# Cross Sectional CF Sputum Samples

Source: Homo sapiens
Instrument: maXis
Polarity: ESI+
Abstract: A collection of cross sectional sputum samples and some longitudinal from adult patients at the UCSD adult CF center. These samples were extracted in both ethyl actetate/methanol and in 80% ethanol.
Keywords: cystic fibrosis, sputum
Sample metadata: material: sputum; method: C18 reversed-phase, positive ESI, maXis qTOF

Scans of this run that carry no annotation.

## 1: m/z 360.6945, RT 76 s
strong (>30%): 98.0249 129.0735 227.0799 244.1115 245.1156 312.1694
medium (5-30%): 110.0383 126.0283 127.0218 127.0576 147.0479 155.0549 163.0492 185.0615 187.1054 195.0161 197.1078 198.0886 215.1174 265.0622 269.1203 283.1569

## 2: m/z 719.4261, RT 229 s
strong (>30%): 132.0732 159.0665 229.1362 243.1144 246.0713 246.1162 272.1580 341.2249 357.1985 359.1600 360.1681 402.1297 413.2294 430.1881 455.2366 472.2482 556.3320 571.3367 587.2783 604.2947 622.3047 719.4155

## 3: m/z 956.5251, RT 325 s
strong (>30%): 542.3167 543.3193
medium (5-30%): 104.0703 184.0485 313.2634 314.2623 339.2677 363.2824 483.2423 484.2438 502.2832
weak (<5%): 86.0598 216.0455 337.2616 359.1846 363.0493 364.2787 385.2891 454.2918 508.3318 544.3218 592.3334

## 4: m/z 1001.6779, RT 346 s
strong (>30%): 464.3083 480.3378 482.3527 522.3499 523.3535
medium (5-30%): 104.0726 104.1065 159.0510 159.0736 184.0483 394.2293 460.2758 465.3033 481.3363 483.3576 496.3314 504.3342 508.3685 509.3919 524.3536 532.3553 544.3345

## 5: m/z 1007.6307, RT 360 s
strong (>30%): 482.3180 483.3215
medium (5-30%): 184.0497 341.2939 342.2957 464.3036 484.3229 524.3660 525.3683 526.3003
weak (<5%): 421.2609 465.3078 466.3072 508.2923 522.3567 527.3083

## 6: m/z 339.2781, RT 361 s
strong (>30%): 264.2514
medium (5-30%): 80.9965 82.0236 87.0627 97.0634 109.0560 113.0500 115.0205 121.0803 173.0657 184.0441 189.1042 194.0798 201.1506 214.0912 252.2955 283.2805 293.0741 293.1932 296.1411 329.1522 337.1751

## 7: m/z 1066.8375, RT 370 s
strong (>30%): 766.5702 767.5731
medium (5-30%): 184.0482 466.3158 488.3075 524.3472 572.3656 600.3900 706.4923 707.4896 708.4924 741.5579 764.5422 765.5474 766.6940 767.6651 768.4860 768.5707 769.5887 770.5564 770.6060 792.5776

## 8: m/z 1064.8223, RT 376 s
strong (>30%): 766.5705 767.5704
medium (5-30%): 558.3834 707.4995 708.5043 765.5591 768.5761 769.5772
weak (<5%): 403.1609 536.4036 550.3837 559.4204 572.3592 709.5115 726.5554 735.5134 751.6145 764.5573 767.6947 768.6809 771.5724 792.5835

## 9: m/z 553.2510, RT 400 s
strong (>30%): 184.0502 553.2487
medium (5-30%): 104.0729 185.0512 196.0510 266.2675 369.3244 370.3315 419.1752 550.6240
weak (<5%): 104.0294 105.0807 132.0730 201.0207 223.0801 227.0619 264.1145 269.0941 284.2647 307.9957 319.2119 551.6223

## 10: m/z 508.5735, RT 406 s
strong (>30%): 508.5742
medium (5-30%): 256.2435 284.2806
weak (<5%): 99.8595 124.9663 142.0013 151.0671 157.1587 195.1087 239.1250 267.0990 270.2992 302.2663 335.3451 352.2898 389.8371 405.6918 450.5487 492.4356 492.5232 506.3581 506.5467

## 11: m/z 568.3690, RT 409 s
strong (>30%): 176.9677 525.3269
medium (5-30%): 69.0586 86.0599 145.9709 146.9557 198.0889 220.0163 242.1400 259.2684 266.1480 292.2240 298.2888 408.3470 483.2328 507.3109 526.3322 526.3809 527.3327 564.9004 566.6188 568.3675

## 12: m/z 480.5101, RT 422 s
strong (>30%): 480.5110
medium (5-30%): 228.2097 242.2691 256.2461
weak (<5%): 88.0352 103.0603 113.0183 126.9771 138.1281 184.0505 228.9085 257.2506 313.2625 390.8388 403.3706 416.0478 430.4229 435.6852 439.2694 478.4681 478.5226 478.9509

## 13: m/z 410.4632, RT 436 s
strong (>30%): 410.4633
medium (5-30%): 186.1981 270.3013
weak (<5%): 96.0025 107.0158 111.0734 126.0601 158.1628 178.8760 240.9812 242.2628 246.0038 266.2744 268.2798 268.7750 272.3066 298.3264 299.3438 333.3205 394.3918 403.9559 408.6965

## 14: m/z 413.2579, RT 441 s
strong (>30%): 301.1257 410.4651 411.4664 413.2573
medium (5-30%): 106.0309 127.0646 128.0280 156.1534 158.1638 188.9897 189.9918 193.2029 257.2333 263.0661 268.2796 270.2898 295.3010 298.3284 318.1550 339.6550 359.2078 411.4261

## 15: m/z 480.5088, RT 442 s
strong (>30%): 212.2230 214.1912 228.2110 228.2556 256.2425 257.2455 271.3011 284.2787 464.5024
medium (5-30%): 85.0684 118.0559 177.0803 190.9709 218.7956 240.2536 255.2634 261.2441 297.0562 312.7386 314.9398 359.1437 477.2081

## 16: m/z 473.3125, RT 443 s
strong (>30%): 305.1157 361.1826
medium (5-30%): 136.0885 139.0527 139.0808 205.0267 234.2149 244.2514 248.2165 249.0493 250.0532 279.3260 291.1034 305.1705 306.1177 307.1003 344.2870 362.1919 406.4731 417.2543 417.3302 471.3891

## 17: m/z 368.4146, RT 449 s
strong (>30%): 368.4161
medium (5-30%): 133.0664 137.1018 137.1461 144.1491 149.9184 165.8477 178.1190 187.1328 227.0475 229.0500 282.3078 322.9995 324.3261
weak (<5%): 93.0310 106.9153 135.0877 219.1958 249.2419 258.9357 301.2029 328.1434

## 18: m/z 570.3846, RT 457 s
strong (>30%): 176.9689 527.3406 570.3806
medium (5-30%): 91.9199 100.0882 120.9310 131.0423 162.0290 172.0680 177.0035 178.9779 194.9822 205.1377 230.1314 242.1338 282.3010 313.2504 371.2087 447.3755 509.3292 528.3419 529.3520

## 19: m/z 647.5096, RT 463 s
strong (>30%): 184.0500
medium (5-30%): 124.9686 185.0518 264.2524 629.5034
weak (<5%): 86.0547 104.0765 107.0531 161.1116 186.0627 205.0552 215.1262 228.1151 228.9236 244.8546 282.2630 296.1727 325.2543 326.0292 398.9016 482.0450 605.3499

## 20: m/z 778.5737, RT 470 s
strong (>30%): 184.0509
medium (5-30%): 97.0633 105.1317 120.0496 123.0794 159.9123 181.0682 185.0563 210.1308 217.1426 337.2574 339.2727 340.2803 361.2625 385.2630 387.2720 390.3019 465.2238 591.5640 598.4671 639.5605 653.3301

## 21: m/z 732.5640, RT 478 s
strong (>30%): 184.0496
medium (5-30%): 86.0588 93.0059 104.0152 129.0714 136.0465 171.0911 210.9500 214.0918 215.0732 248.8867 313.2549 328.1786 338.2596 339.3082 366.2949 368.1807 385.2263 463.9422 477.9368 590.5033 690.0609

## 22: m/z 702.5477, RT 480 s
strong (>30%): 184.0495
medium (5-30%): 81.0340 98.9493 107.0179 124.9706 130.0742 160.0707 185.0540 218.1310 265.1041 277.1037 284.2781 286.1180 303.1412 339.2784 340.2772 440.7198 493.1674 517.8648 555.7234 570.7971 618.8490

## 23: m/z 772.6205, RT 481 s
strong (>30%): 184.0512
medium (5-30%): 86.0598 141.0739 142.9172 167.0504 183.1422 185.0526 187.1283 276.1185 294.0991 302.1207 309.1133 321.1436 339.2880 361.2635 438.1694 552.0182 624.1817 632.3934 707.7823 732.3301 770.6057

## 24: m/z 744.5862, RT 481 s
strong (>30%): 184.0506
medium (5-30%): 102.0211 108.0428 110.0383 122.0272 147.0711 150.9423 184.0778 185.0521 217.0547 225.1069 291.0454 302.1173 309.1517 318.1721 334.9116 371.9555 446.9055 468.8152 530.8612 538.8516 609.2336
